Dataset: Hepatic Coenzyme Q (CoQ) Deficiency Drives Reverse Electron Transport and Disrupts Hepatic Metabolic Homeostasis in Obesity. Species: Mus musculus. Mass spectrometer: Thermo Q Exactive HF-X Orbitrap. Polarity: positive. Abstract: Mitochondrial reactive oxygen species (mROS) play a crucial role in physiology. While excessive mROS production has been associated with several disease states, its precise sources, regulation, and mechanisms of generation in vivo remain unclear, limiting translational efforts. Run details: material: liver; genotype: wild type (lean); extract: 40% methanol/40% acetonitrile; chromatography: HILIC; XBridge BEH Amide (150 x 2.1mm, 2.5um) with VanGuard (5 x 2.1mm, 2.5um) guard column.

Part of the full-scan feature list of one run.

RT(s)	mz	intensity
322	256.047	2.7e4
322	182.026	2.7e4
322	234.027	2.3e4
322	234.197	2.1e4
322	213.160	2.0e4
322	147.992	2.0e4
322	80.989	1.6e4
324	246.012	9.7e4
324	363.091	8.3e4
324	267.968	7.9e4
324	239.021	7.9e4
324	269.966	6.6e4
324	98.097	6.1e4
324	188.176	5.3e4
324	90.092	4.7e4
324	365.089	4.5e4
324	244.014	4.3e4
324	287.039	3.6e4
324	241.020	3.2e4
324	163.048	2.9e4
324	322.848	2.5e4
324	139.973	2.5e4
324	95.061	2.2e4
324	217.046	1.6e4
325	194.118	1.3e5
325	174.082	1.0e5
325	140.068	6.5e4
325	104.959	2.4e4
325	134.118	1.9e4
326	139.988	4.4e4
326	174.124	3.6e4
326	413.266	3.2e4
326	393.298	3.2e4
326	165.014	2.8e4
326	330.098	2.6e4
326	175.001	2.2e4
326	273.167	2.1e4
326	154.947	1.9e4
326	344.114	1.5e4
326	122.981	1.5e4
